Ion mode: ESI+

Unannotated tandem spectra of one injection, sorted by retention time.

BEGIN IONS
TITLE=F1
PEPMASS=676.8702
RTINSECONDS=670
673.627 29
611.447 26
608.385 30
544.789 26
439.320 28
427.364 27
408.146 26
406.965 25
404.933 30
392.411 27
355.225 27
338.199 29
337.942 29
336.930 58
323.198 26
311.935 36
271.971 27
270.978 43
226.957 43
200.954 100
158.967 62
129.986 56
END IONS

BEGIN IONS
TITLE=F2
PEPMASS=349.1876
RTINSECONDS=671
349.186 100
304.173 19
269.264 35
230.068 34
189.090 34
166.937 39
104.010 31
END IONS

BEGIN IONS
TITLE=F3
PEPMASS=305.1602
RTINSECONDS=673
305.161 100
241.042 32
214.245 16
213.239 24
212.239 58
91.055 32
END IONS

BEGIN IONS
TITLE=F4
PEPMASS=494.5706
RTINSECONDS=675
494.573 100
473.104 6
449.878 1
311.292 4
306.298 7
292.122 4
270.326 4
270.277 5
242.931 4
242.286 7
224.103 6
175.828 1
158.968 4
END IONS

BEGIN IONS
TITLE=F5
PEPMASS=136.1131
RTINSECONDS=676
136.112 36
134.100 25
122.091 20
121.881 10
121.090 100
120.962 4
120.082 46
119.075 18
118.077 11
107.067 13
106.066 30
105.058 17
94.061 11
91.057 15
END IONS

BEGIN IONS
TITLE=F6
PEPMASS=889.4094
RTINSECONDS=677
687.453 4
686.449 10
685.442 22
680.253 3
322.236 2
229.902 3
229.806 2
228.958 3
228.098 3
227.959 7
227.222 7
227.131 4
226.954 100
226.217 18
226.185 3
225.207 2
225.126 2
224.204 3
224.136 2
160.969 2
159.973 2
158.966 39
END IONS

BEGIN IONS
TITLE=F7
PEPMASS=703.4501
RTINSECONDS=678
701.414 54
686.438 12
685.453 7
670.364 6
664.479 7
663.479 13
638.451 7
607.420 15
551.349 9
488.874 6
475.341 7
430.914 11
362.933 15
307.232 7
294.947 6
294.938 8
242.934 8
227.955 7
226.954 100
158.965 20
147.115 6
90.985 11
END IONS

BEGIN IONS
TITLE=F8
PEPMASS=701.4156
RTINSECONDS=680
701.419 46
699.588 5
699.325 7
686.444 5
680.772 6
664.390 5
663.472 6
595.860 5
587.855 5
430.916 20
373.112 5
372.731 6
365.950 5
364.254 5
362.928 36
294.942 22
291.229 6
271.119 5
227.952 11
226.954 100
158.967 12
125.132 7
END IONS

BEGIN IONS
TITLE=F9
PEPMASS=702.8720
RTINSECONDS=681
700.598 6
699.636 4
692.851 6
685.526 6
655.861 4
634.494 5
632.260 5
619.559 6
529.027 4
466.217 6
430.921 11
366.906 6
364.930 5
363.933 4
362.967 5
362.929 35
327.239 5
294.941 22
235.137 5
227.958 5
226.955 100
158.966 21
END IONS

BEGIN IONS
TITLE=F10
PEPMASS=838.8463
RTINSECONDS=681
566.900 13
499.891 9
498.901 31
432.937 9
430.918 100
396.858 9
363.931 10
363.002 9
362.927 61
336.919 9
301.085 9
294.940 16
226.954 58
178.161 9
176.153 9
175.123 18
174.128 11
174.083 9
173.080 66
158.964 21
135.103 11
132.988 9
END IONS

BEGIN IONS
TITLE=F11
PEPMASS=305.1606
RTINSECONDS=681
305.159 100
260.146 20
249.146 24
212.239 86
188.144 24
91.055 42
END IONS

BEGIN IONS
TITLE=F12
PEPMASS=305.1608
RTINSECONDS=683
305.164 100
303.320 41
290.183 27
286.160 75
278.104 26
221.104 27
212.244 38
92.055 37
91.055 42
END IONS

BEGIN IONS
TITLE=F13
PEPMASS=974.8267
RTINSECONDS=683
702.871 40
701.827 33
638.883 40
634.886 97
615.099 32
575.496 37
566.895 73
499.907 31
498.906 96
430.918 100
412.459 31
364.942 30
362.929 50
314.340 36
312.170 31
311.219 36
311.162 38
310.124 35
309.131 31
226.956 97
111.044 35
90.979 33
END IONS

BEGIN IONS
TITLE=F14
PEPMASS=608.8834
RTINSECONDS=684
606.447 13
534.866 12
483.380 13
404.912 15
380.948 15
336.929 22
327.231 32
325.217 39
297.189 12
282.318 12
270.979 22
270.922 12
267.995 13
265.967 22
242.927 12
226.953 39
202.961 12
200.955 100
158.968 14
153.059 14
134.999 13
129.996 14
END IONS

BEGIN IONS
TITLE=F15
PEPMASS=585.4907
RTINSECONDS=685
585.491 100
544.547 6
532.884 7
523.375 6
516.858 6
475.106 5
383.177 5
366.902 6
365.033 5
311.309 6
305.249 15
303.235 25
298.312 6
276.930 5
269.940 5
243.944 12
226.955 18
201.052 6
200.967 8
174.936 6
158.967 8
82.907 6
END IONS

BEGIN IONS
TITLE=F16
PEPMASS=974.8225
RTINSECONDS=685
838.499 40
837.571 21
747.842 23
746.205 25
730.829 18
701.518 24
667.544 21
634.880 61
587.854 24
566.890 60
563.551 20
498.906 36
436.917 21
432.928 20
430.919 100
362.929 47
309.134 31
271.096 20
265.962 25
226.954 74
210.083 19
158.964 21
END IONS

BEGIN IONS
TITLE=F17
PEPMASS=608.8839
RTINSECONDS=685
606.420 14
584.840 11
435.259 10
346.254 10
341.221 9
336.938 18
328.235 15
327.229 28
326.216 50
326.052 10
325.214 100
270.982 14
268.947 11
227.955 12
226.955 35
201.950 9
200.954 80
187.037 11
158.963 11
132.991 11
130.990 12
129.988 11
END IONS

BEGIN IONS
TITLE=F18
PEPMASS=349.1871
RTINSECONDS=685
349.191 100
333.163 10
291.167 22
289.164 18
175.035 26
144.003 24
END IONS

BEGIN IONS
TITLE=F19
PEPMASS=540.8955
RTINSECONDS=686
538.589 20
538.452 22
523.538 31
522.539 28
482.531 20
469.928 23
284.298 33
284.123 20
268.970 23
266.285 34
265.976 22
254.283 20
252.923 30
251.179 24
237.116 24
200.957 100
197.980 38
181.089 20
135.002 22
130.972 19
129.990 21
123.095 20
END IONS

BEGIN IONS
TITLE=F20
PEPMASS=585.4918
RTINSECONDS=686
585.490 100
582.593 1
582.488 2
571.397 2
482.378 2
395.219 2
315.951 2
305.246 9
304.278 2
304.233 6
303.792 2
303.232 14
293.113 2
256.273 1
253.275 2
244.986 2
243.948 3
226.953 4
200.029 2
175.952 2
123.046 2
90.979 1
END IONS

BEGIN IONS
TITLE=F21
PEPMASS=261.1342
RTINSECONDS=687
261.132 100
248.142 36
205.128 26
145.092 35
133.098 32
END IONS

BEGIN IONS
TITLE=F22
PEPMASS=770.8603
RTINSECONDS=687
703.513 17
702.522 39
701.630 9
701.522 63
566.899 9
521.029 10
508.606 10
498.897 15
431.937 14
430.919 32
389.126 12
363.934 11
362.932 100
294.942 19
227.959 9
226.953 98
207.061 9
184.076 10
176.039 14
158.964 18
135.106 9
108.079 9
END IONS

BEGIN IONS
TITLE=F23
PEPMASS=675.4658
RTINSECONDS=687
673.607 9
673.542 6
608.480 42
607.566 6
607.475 100
472.901 6
381.275 6
336.934 13
328.247 6
327.231 12
326.218 12
325.216 12
270.978 7
265.966 10
239.096 5
226.955 9
200.954 26
172.116 6
160.971 6
158.967 11
150.129 5
129.985 11
END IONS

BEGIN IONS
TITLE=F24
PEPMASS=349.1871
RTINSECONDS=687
349.189 100
347.140 12
345.133 13
338.876 3
219.141 36
END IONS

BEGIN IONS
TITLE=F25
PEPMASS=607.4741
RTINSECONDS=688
607.472 82
430.922 3
398.879 5
336.932 7
328.346 3
328.238 26
327.873 4
327.231 86
326.217 17
325.215 100
318.010 4
271.005 5
268.968 3
265.970 7
264.932 5
264.284 4
226.952 11
200.954 27
197.084 3
179.078 4
165.085 4
129.989 8
END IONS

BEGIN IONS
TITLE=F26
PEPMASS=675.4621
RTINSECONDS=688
673.594 11
609.477 16
608.477 45
607.474 100
540.158 7
419.247 8
412.192 7
336.931 17
333.941 7
328.240 10
327.230 26
326.218 10
325.216 24
311.123 8
270.979 11
266.970 10
265.963 19
226.952 22
218.973 8
200.954 30
189.021 10
158.965 8
END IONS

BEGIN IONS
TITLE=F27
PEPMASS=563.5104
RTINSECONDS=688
560.492 11
357.216 12
343.135 12
282.321 12
268.275 11
266.258 17
264.270 12
247.247 11
246.240 11
226.953 100
181.162 11
175.156 21
169.124 10
168.150 12
165.165 11
158.966 29
151.130 11
149.138 16
139.109 12
133.103 12
123.123 20
111.114 12
END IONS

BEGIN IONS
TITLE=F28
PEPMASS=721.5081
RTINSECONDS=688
719.809 12
718.475 11
685.488 14
677.516 17
676.504 57
675.504 100
607.541 13
458.885 12
447.901 12
430.926 20
419.261 14
378.932 24
378.921 21
369.109 13
313.025 11
294.944 15
274.877 12
243.945 21
242.929 21
226.953 56
174.945 12
158.965 19
END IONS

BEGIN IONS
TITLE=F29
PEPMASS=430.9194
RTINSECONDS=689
429.391 9
429.362 12
429.319 25
428.439 11
428.394 13
312.308 15
311.303 16
295.113 11
294.259 11
291.239 16
287.154 8
275.085 16
228.954 17
227.966 11
226.951 51
197.112 15
165.090 15
161.017 19
160.838 9
159.968 16
158.967 100
90.992 15
END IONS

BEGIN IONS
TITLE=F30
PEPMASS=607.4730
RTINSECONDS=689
607.474 100
605.370 10
605.135 7
381.314 8
368.257 7
336.926 10
328.233 24
327.231 95
326.219 33
325.214 82
323.395 7
303.230 7
282.321 15
270.985 7
265.964 26
263.172 7
243.930 7
226.956 15
201.959 9
200.955 52
195.097 7
106.951 7
END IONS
